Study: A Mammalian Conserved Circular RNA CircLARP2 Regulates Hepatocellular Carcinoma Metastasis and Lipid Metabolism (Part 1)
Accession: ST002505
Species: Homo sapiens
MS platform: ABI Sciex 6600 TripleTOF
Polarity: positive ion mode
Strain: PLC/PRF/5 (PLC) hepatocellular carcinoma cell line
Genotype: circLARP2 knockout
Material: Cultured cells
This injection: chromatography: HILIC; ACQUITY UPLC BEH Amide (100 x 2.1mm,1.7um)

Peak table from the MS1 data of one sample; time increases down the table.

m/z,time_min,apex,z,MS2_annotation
475.296,0.41,4.2e4,1,
663.453,0.46,4.4e6,1,
607.390,0.46,4.9e5,1,
647.456,0.46,1.3e5,1,
551.325,0.46,7.6e4,1,
684.199,0.46,6.4e4,1,
680.475,0.46,5.1e4,1,
723.514,0.46,2.9e4,1,
708.506,0.46,2.8e4,1,
219.174,0.47,9.3e5,1,
391.283,0.47,2.3e5,1,
801.548,0.47,9.9e4,1,
536.165,0.47,7.9e4,1,
394.344,0.47,6.8e4,-,
463.446,0.47,6.2e4,1,
610.180,0.47,4.8e4,1,
637.301,0.47,4.3e4,1,
586.435,0.47,3.9e4,1,
413.262,0.47,2.7e4,-,
417.252,0.47,2.4e4,-,
149.023,0.48,3.8e5,1,
473.314,0.48,1.5e5,1,
205.084,0.48,1.4e5,1,C12H13O3+
279.158,0.48,1.3e5,1,
360.976,0.48,6.8e4,-,
389.269,0.48,4.9e4,1,
167.034,0.48,3.6e4,-,
261.147,0.48,2.4e4,-,
512.502,0.49,2.2e5,1,C32H66NO3+
540.532,0.49,1.5e5,1,
568.563,0.49,6.4e4,1,C36H74NO3+
389.266,0.49,4.4e4,1,
321.314,0.50,1.4e5,1,
484.470,0.50,3.2e4,-,
282.278,0.51,6.2e6,1,
338.341,0.51,4.4e6,1,
376.259,0.51,1.9e6,1,C21H34N3O3+
485.286,0.51,3.7e5,1,C29H41O6+
393.285,0.51,2.7e5,1,
228.194,0.51,2.7e5,1,
284.292,0.51,2.5e5,-,
226.179,0.51,1.9e5,-,
398.240,0.51,1.8e5,1,
265.252,0.51,1.5e5,1,
244.190,0.51,1.3e5,-,
310.309,0.51,1.1e5,1,
520.501,0.51,8.1e4,-,Cer 34:1;O2; C34H67NO3 [M+H-H2O]+
247.241,0.51,6.3e4,-,
421.314,0.51,6.3e4,-,
507.267,0.51,5.6e4,1,
209.153,0.51,4.6e4,-,
208.168,0.51,4.3e4,-,
191.141,0.51,4.2e4,-,
352.321,0.51,4.2e4,-,
502.312,0.51,4.1e4,-,
173.132,0.51,4.1e4,-,
211.168,0.51,4.1e4,-,
133.100,0.51,4.0e4,-,
193.159,0.51,3.6e4,-,
414.213,0.51,3.3e4,-,
175.147,0.51,3.1e4,1,
163.147,0.51,3.1e4,-,
337.199,0.51,2.5e4,-,
312.325,0.51,2.4e4,-,
685.431,0.51,2.4e4,-,
171.100,0.51,2.4e4,-,
341.305,0.53,1.7e6,1,C21H41O3+
280.263,0.53,4.8e5,1,C18H34NO+
256.262,0.53,3.8e5,1,
359.313,0.53,3.3e5,1,MG 18:0; C21H42O4 [M+H]+
267.266,0.53,1.4e5,-,
518.488,0.53,8.1e4,1,C34H65NO3 [M+H-H2O]+
263.235,0.53,7.8e4,-,
249.256,0.53,3.9e4,-,
354.334,0.53,3.6e4,-,
492.474,0.53,3.5e4,-,
245.225,0.53,3.0e4,-,
109.100,0.53,2.7e4,-,
313.273,0.54,8.7e5,1,C19H37O3+
355.283,0.54,4.6e5,1,
331.282,0.54,1.7e5,1,
336.324,0.54,1.5e5,1,
239.235,0.54,9.0e4,-,
381.297,0.54,8.0e4,-,
296.257,0.54,6.9e4,-,
225.138,0.54,6.1e4,-,
373.291,0.54,5.0e4,-,
231.085,0.54,4.9e4,1,
319.296,0.54,3.3e4,-,
300.290,0.55,1.5e5,-,C18H38NO2+
356.064,0.55,5.7e4,-,
200.199,0.55,3.6e4,-,
273.090,0.55,3.4e4,-,
298.274,0.55,2.8e4,-,C18H36NO2+
294.243,0.55,2.6e4,-,
272.258,0.56,4.1e5,-,C16H34NO2+
254.247,0.56,9.3e4,1,C16H32NO+
357.297,0.56,5.2e4,-,
278.247,0.56,4.7e4,-,
180.100,0.56,3.6e4,-,
